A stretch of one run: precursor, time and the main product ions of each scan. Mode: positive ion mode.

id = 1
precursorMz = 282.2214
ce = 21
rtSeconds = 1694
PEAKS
    282.2213	100
    203.0858	75
    107.0271	19
    149.0990	17
    88.9203	16
    117.1493	16
    131.8752	16
    85.8919	15
//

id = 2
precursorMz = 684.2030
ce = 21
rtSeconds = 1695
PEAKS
    684.2023	100
    429.0882	39
    359.0293	25
    355.0706	22
    341.0184	17
    221.0847	8
    73.0470	7
    239.0958	5
    439.4196	5
    282.8174	5
    631.4122	4
    281.0516	4
//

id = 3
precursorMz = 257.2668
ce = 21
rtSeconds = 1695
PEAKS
    257.2669	100
    203.0850	27
    187.0612	5
    136.8448	5
    59.9626	4
//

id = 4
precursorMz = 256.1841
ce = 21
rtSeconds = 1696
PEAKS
    256.1842	100
    194.0093	12
    148.0087	2
    193.8405	1
    242.0904	1
    99.0387	1
    112.0563	1
//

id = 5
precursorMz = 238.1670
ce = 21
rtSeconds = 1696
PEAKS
    238.1668	100
    132.0889	20
    131.0854	18
    79.0395	9
    75.8772	8
    157.8164	8
    192.2107	8
    233.1932	8
//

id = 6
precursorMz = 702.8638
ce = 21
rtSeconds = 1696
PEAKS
    203.0853	100
    566.5986	21
    665.7584	19
    499.7809	18
    207.1294	18
    212.2500	17
    123.1482	17
//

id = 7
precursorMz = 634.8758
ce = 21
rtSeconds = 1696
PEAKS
    283.0869	100
    112.0877	92
    465.1196	89
    352.0946	81
    190.9312	81
//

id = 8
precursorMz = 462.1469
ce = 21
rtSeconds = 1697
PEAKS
    401.4160	100
    213.1174	98
    100.9731	96
    290.8261	95
    77.0195	94
    150.9915	93
    57.0755	90
//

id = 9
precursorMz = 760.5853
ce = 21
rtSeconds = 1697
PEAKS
    299.0622	100
    184.0733	94
    417.0346	69
    300.0624	65
    301.0589	61
    283.0486	60
    359.0285	53
    505.1087	53
    281.0516	51
    429.0887	51
    760.5841	49
    355.0706	49
    149.0446	49
    361.0270	49
//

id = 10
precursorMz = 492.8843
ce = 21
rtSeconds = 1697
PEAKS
    102.1277	100
    158.9642	8
    492.8810	8
    390.7992	4
    459.5333	4
//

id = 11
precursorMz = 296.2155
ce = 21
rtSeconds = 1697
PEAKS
    296.2154	100
    207.1856	43
    125.1071	27
    90.9768	16
    264.9140	7
    55.9013	5
    140.9460	5
    87.0465	5
    108.9417	5
//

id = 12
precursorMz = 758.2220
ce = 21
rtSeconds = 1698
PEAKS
    758.2216	100
    299.0623	21
    359.0287	19
    355.0697	14
    203.0860	13
    415.0360	13
    429.0881	13
    281.0510	12
    149.0449	9
    341.0178	9
    503.1079	8
    239.0949	7
    221.0854	5
    225.0428	4
//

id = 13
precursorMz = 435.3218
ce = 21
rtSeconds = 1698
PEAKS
    264.0403	100
    133.8577	96
    106.9362	95
    129.9900	84
    193.8371	84
    72.1042	83
//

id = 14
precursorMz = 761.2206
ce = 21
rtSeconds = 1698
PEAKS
    761.2210	100
    184.0731	73
    299.0612	11
    306.1440	9
    438.9071	9
    178.8733	8
    419.7866	8
    301.0607	7
    175.9477	7
    121.9542	7
    157.1257	7
    107.1109	7
//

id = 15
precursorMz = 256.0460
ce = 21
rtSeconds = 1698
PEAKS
    256.0459	100
    194.0092	59
    137.1220	7
    65.9930	6
    174.1059	6
//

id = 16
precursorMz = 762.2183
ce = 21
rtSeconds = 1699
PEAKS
    762.2203	100
    184.0735	37
    195.2309	16
    361.0241	15
//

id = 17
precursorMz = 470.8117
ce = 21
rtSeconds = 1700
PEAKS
    79.8891	100
    115.1149	96
    441.2504	95
    108.0036	94
//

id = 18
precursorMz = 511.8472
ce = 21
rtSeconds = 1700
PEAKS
    375.9207	100
    456.6833	91
    267.0760	88
    358.1650	88
    167.1938	87
    168.8345	79
//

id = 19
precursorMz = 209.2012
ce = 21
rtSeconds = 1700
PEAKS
    209.2011	100
    119.8734	2
    87.8613	2
    57.9986	2
    74.0627	2
    96.8840	2
//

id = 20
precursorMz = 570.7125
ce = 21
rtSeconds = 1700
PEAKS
    203.0849	100
    401.4957	23
    441.8029	22
    143.0325	22
    484.3289	21
    459.6568	21
    441.8417	20
//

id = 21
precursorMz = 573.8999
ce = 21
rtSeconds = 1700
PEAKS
    566.1068	100
    441.0832	87
    278.1492	87
    192.2354	85
//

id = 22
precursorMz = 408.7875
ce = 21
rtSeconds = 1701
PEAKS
    70.2198	100
    384.1092	98
    51.4893	93
    115.8189	86
    225.5084	84
    217.3183	84
    197.6570	81
    56.9407	81
    59.3607	79
    104.6468	78
    100.5633	76
    59.8219	73
//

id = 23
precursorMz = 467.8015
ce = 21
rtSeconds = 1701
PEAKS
    311.6309	100
    113.1739	99
    408.7885	98
    212.5922	94
    95.4811	91
    60.6726	90
    211.5365	86
    55.9718	85
    50.5884	85
    216.5029	84
    55.6512	84
    59.7189	82
    78.9614	82
    50.5815	81
//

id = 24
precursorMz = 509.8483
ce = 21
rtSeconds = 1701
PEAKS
    55.0086	100
    401.8356	90
    111.9446	89
    399.3422	89
    98.8955	81
    93.0640	79
//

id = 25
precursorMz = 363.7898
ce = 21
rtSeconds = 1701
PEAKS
    203.0859	100
    162.8305	18
    169.1182	17
    192.9203	17
    177.0119	16
//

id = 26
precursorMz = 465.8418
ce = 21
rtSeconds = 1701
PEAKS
    203.0852	100
    74.0965	60
    360.9319	20
    109.0911	19
    93.9830	18
//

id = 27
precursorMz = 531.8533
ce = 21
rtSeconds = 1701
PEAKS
    89.2783	100
    82.9527	89
    82.1202	88
    153.4504	85
    58.6996	82
    168.7940	80
    252.1730	80
//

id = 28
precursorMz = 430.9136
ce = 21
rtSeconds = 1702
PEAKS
    158.9639	100
    203.0862	92
    98.9840	29
    327.2462	22
    350.7260	21
    108.1141	20
    269.0487	19
    409.1941	19
    58.9308	18
    319.1446	18
//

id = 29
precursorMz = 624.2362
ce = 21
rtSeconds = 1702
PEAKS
    624.2378	100
    295.1035	58
    221.0854	54
    155.0284	48
    85.0108	43
//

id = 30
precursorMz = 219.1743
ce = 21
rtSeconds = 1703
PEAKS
    219.1745	100
    202.0888	13
    202.0653	11
    155.0741	8
    58.0495	8
//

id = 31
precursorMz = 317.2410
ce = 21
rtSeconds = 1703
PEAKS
    102.1277	100
    159.0922	32
    56.0471	31
    118.0721	26
    136.0037	24
//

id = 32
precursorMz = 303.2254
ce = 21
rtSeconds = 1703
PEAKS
    202.0775	100
    102.1277	42
    98.0222	17
    82.8859	15
    203.0850	15
    116.9129	15
    79.1015	14
    193.9593	13
//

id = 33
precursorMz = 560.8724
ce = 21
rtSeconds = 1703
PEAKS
    202.0782	100
    158.9640	53
    424.8984	39
    203.0801	31
    333.0184	26
    134.9018	24
    258.7115	23
//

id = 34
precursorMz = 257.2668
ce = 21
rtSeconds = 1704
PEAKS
    257.2668	100
    202.0773	30
    203.0852	8
    139.0438	5
    70.9254	5
//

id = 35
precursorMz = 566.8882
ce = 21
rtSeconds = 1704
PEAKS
    202.0780	100
    203.0843	44
    110.9459	28
    430.8500	26
    61.9005	26
    219.0813	25
    276.0862	23
//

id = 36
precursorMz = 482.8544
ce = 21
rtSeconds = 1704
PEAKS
    202.0773	100
    268.2398	16
    56.0478	15
    443.2001	15
    102.1307	15
    101.9838	14
    389.9491	14
    165.9143	14
    156.0938	12
//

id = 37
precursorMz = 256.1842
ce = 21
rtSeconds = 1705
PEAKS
    256.1840	100
    194.0093	13
    202.0778	11
    191.9793	1
    67.9613	1
    191.8871	1
//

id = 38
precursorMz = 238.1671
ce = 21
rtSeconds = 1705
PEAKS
    238.1669	100
    202.0777	35
    132.0890	25
    131.0857	14
    90.0648	6
    99.0116	6
    68.0721	5
//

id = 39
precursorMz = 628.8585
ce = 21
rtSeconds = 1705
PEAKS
    202.0779	100
    456.1876	19
    67.8980	19
    206.0003	19
    539.5169	17
    619.5866	17
    116.9798	17
    176.9157	17
    238.1785	17
//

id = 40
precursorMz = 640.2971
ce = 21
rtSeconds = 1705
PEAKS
    202.0779	100
    619.5427	19
    276.8252	17
    169.1695	16
    423.6812	16
    278.9366	15
//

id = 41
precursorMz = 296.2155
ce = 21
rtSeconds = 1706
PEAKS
    296.2151	100
    207.1860	40
    90.9767	18
    125.1073	18
    250.7620	6
    240.2867	6
//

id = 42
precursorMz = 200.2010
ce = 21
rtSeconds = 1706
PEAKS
    200.2009	100
    140.1433	26
    74.0964	5
    119.0026	2
//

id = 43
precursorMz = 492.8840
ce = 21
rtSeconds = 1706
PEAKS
    102.1276	100
    203.0853	61
    158.9641	19
    492.8825	12
    103.1312	8
    402.2388	7
    197.0307	6
    254.7476	6
    178.9302	6
    102.9692	5
//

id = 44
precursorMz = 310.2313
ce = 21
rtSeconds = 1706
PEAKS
    310.2312	100
    207.1858	66
    80.9924	23
    128.0797	22
    125.1073	21
    120.8313	20
    93.9430	19
    197.9501	18
    267.8321	18
    132.0634	17
//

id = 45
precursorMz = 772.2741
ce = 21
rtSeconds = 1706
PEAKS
    772.2747	100
    458.0111	63
    368.2167	58
    490.7198	56
    697.5347	51
    117.1561	48
//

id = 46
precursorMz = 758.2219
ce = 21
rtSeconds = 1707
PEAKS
    758.2213	100
    299.0616	41
    359.0287	20
    503.1079	17
    415.0379	15
    355.0701	15
    429.0905	12
    239.0946	8
    281.0513	8
    149.0452	7
    225.0428	6
    344.9770	6
    167.0555	4
    221.0848	4
//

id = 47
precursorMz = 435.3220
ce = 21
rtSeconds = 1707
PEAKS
    195.0424	100
    269.9467	93
    279.2808	90
    224.0571	88
    82.9648	87
    393.3686	83
//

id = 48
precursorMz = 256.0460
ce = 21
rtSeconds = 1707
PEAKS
    256.0461	100
    203.0850	85
    194.0092	61
    249.2747	9
    184.9767	8
    182.9811	8
    145.8365	7
    127.1597	7
//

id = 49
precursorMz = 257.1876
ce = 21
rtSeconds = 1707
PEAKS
    257.1879	100
    87.0124	11
    78.0265	9
    77.9394	9
    195.9925	8
//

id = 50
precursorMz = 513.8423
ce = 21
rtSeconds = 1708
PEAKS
    340.1956	100
    423.3188	100
    142.1524	97
    366.9930	94
    469.6816	86
    452.6685	85
    200.9604	83
//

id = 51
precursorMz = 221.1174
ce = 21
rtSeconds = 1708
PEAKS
    221.1174	100
    90.9767	38
    141.0589	12
    92.9027	10
    207.8206	10
//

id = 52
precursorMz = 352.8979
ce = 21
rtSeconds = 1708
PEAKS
    80.9480	100
    122.9255	63
    263.2601	62
    172.0891	61
    266.0250	60
//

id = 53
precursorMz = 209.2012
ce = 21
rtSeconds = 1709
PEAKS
    209.2013	100
    203.0855	14
    149.0232	3
    112.9545	2
//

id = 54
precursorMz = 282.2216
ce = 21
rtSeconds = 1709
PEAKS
    282.2216	100
    107.9388	24
    231.9785	22
    91.9330	21
    182.8707	18
    171.8267	18
    122.9513	17
//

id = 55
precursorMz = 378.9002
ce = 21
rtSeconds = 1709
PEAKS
    203.0859	100
    337.9746	40
    238.7475	27
    228.7604	25
    312.0624	23
    87.0490	21
    73.9976	20
//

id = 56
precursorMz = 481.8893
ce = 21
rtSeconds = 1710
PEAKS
    84.0125	100
    167.0639	94
    84.9023	91
    181.7997	86
    52.9329	76
//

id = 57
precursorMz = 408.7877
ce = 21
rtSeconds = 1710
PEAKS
    158.9640	100
    214.2800	83
    59.4513	81
    84.4757	81
    86.5126	80
    91.9325	78
    177.0783	77
    160.7035	75
    104.6478	75
    81.4837	71
    74.3760	70
    114.5534	69
//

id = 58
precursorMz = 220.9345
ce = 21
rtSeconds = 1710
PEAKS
    203.0859	100
    90.9768	38
    220.9343	18
    174.8127	14
//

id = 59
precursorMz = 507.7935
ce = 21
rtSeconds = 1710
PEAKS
    203.0859	100
    85.0968	21
    242.0082	20
    492.1816	20
    57.0667	20
    313.7734	18
    323.6825	18
    280.2246	18
    99.9551	17
    492.2415	17
    91.0922	17
    100.9798	17
    412.2269	17
//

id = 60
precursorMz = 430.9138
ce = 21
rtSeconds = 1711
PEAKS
    158.9637	100
    203.0857	70
    98.9842	29
    85.9340	13
    144.1112	13
    63.9602	13
    120.8370	13
    326.9278	13
    190.9079	13
    240.9492	12
//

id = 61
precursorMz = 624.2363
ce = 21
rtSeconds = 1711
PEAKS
    203.0853	100
    624.2366	44
    221.0842	24
    432.2097	19
    369.1228	18
    243.7521	15
    161.0494	15
    131.9625	14
    97.8889	14
//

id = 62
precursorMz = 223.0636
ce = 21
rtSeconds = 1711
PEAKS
    223.0640	100
    149.0233	34
    154.8392	28
    141.1397	24
    74.8907	22
//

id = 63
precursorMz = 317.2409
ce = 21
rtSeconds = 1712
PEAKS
    203.0850	100
    102.1278	64
    182.2151	16
    83.9821	15
    64.0078	15
    230.8805	15
    69.0434	15
    89.9213	14
//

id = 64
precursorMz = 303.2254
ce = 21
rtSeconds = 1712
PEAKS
    203.0851	100
    102.1276	66
    83.8855	15
    296.2916	15
    94.1126	13
    269.2932	13
    263.7682	13
//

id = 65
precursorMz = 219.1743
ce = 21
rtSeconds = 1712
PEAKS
    219.1743	100
    203.0853	52
    100.1200	7
    173.0608	6
//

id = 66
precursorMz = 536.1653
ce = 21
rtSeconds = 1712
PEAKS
    536.1666	100
    281.0519	87
    415.0355	85
    299.0622	67
    190.1081	62
    299.9825	59
    528.7714	57
    119.0199	54
    224.8147	51
    448.7798	50
//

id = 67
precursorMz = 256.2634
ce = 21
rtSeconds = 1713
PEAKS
    256.2635	100
    194.0093	11
    151.9115	1
//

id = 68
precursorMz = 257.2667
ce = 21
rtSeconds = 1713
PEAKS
    257.2668	100
    170.0642	7
    148.8214	7
    62.0603	6
//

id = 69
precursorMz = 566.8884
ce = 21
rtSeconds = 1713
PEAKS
    202.0657	100
    379.7696	69
    257.7092	66
    515.2234	63
//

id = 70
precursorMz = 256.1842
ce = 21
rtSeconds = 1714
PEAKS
    256.1841	100
    194.0092	10
    221.8916	2
    223.8754	2
    62.0279	2
    131.9017	2
    88.0756	2
    66.0421	2
    58.0150	2
    249.2602	1
//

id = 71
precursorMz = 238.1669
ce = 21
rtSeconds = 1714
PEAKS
    238.1669	100
    203.0857	47
    132.0890	24
    131.0855	22
    197.9125	9
    107.9741	7
    99.9149	7
//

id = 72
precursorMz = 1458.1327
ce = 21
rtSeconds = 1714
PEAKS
    992.3524	100
    543.1360	97
    354.1895	92
    178.1560	90
    324.7905	82
//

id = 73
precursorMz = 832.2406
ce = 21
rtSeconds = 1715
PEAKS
    832.2405	100
    355.0704	47
    203.0850	32
    299.0623	22
    359.0277	10
    239.0955	9
    415.0366	9
    221.0844	8
    281.0518	7
    754.0692	7
    709.6306	6
    650.2838	6
    236.1006	5
//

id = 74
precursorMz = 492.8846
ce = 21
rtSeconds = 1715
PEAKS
    102.1277	100
    158.9636	18
    492.8813	10
    463.8789	9
    64.9346	7
    486.4454	7
    392.0139	7
    85.9373	6
    151.1597	6
//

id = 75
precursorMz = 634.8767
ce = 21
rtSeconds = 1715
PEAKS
    303.8202	100
    234.1557	88
    277.6769	85
    72.4502	84
    195.3943	79
    85.3089	78
    272.5570	76
//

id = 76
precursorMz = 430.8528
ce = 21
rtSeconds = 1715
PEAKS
    203.0850	100
    158.9640	52
    80.9475	15
    80.9144	15
//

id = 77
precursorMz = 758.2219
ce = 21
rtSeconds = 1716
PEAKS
    758.2216	100
    299.0618	31
    359.0288	16
    203.0857	15
    355.0699	14
    415.0371	13
    281.0512	11
    503.1077	10
    429.0884	9
    149.0448	7
    167.0556	7
    341.0182	6
    221.0842	6
    239.0946	5
//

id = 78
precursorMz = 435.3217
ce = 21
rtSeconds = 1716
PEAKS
    202.0779	100
    203.0827	24
    75.1808	22
    203.5479	20
    119.4177	17
    81.8079	16
    55.6220	15
//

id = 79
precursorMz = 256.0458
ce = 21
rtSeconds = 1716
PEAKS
    256.0460	100
    194.0093	56
    202.0779	35
    90.9116	9
    102.0914	8
    203.0847	8
    51.9592	7
    95.8848	7
//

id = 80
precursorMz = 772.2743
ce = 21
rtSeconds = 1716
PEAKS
    202.0779	100
    772.2740	43
    190.2269	18
    237.9732	17
    375.7937	16
    359.4098	15
    203.0847	15
//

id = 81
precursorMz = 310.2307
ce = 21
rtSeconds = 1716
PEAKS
    202.0774	100
    310.2316	94
    207.1859	49
    246.2705	18
    56.9012	18
    203.0841	17
//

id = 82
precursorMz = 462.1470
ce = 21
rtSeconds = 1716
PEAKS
    202.0779	100
    203.0839	20
    105.8838	20
    179.8031	17
    50.0108	17
    249.2199	17
    403.8413	17
    230.8108	16
    65.0405	16
//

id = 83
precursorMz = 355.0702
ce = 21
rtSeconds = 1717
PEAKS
    355.0698	100
    202.0778	61
    285.0096	29
    203.0833	16
    221.0630	14
    64.9604	10
    302.8024	10
//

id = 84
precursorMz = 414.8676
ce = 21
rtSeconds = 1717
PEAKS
    202.0779	100
    98.0825	19
    203.0843	18
    69.0288	16
    114.9977	16
    402.0865	16
    220.0141	16
    187.9158	15
//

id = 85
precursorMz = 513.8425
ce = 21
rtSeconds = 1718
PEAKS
    202.0780	100
    189.2238	19
    378.8087	18
    138.0570	17
    247.9785	16
    188.8498	16
    134.1506	15
    55.0580	15
    165.1590	15
//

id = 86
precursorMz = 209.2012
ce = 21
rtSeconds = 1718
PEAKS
    209.2010	100
    202.0778	10
    203.0834	2
    166.9141	2
    72.0894	2
    72.9298	2
//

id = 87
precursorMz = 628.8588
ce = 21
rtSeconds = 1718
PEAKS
    202.0781	100
    310.0020	21
    71.9489	21
    300.3666	19
    131.1719	19
    205.1379	18
    152.1678	18
//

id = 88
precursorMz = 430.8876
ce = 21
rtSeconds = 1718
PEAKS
    158.9642	100
    202.0780	87
    430.8849	24
    281.9730	21
    77.1065	18
    67.0892	17
    296.0721	16
//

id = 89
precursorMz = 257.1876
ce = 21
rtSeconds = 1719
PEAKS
    257.1876	100
    203.0855	74
    195.0118	12
    250.1563	8
    52.9431	8
//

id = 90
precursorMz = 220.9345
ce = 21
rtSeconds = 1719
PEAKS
    203.0855	100
    90.9768	16
    202.9707	13
    136.0578	11
    130.1742	11
    78.9678	10
//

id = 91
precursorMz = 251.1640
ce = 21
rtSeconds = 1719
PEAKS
    203.0857	100
    251.1643	79
    71.9399	14
    141.8454	13
//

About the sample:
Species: Homo sapiens; human cytomegalovirus
Mass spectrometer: Thermo Orbitrap Exploris 240
Preparation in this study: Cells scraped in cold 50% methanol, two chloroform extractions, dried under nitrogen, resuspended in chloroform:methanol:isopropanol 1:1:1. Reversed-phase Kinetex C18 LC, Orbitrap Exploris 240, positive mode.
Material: cultured primary fibroblast cells
Dose: 100 ug/mL
Time: 72 hours post infection
Strain: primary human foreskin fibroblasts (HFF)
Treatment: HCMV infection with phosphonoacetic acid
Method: positive mode, reversed phase C18
Study: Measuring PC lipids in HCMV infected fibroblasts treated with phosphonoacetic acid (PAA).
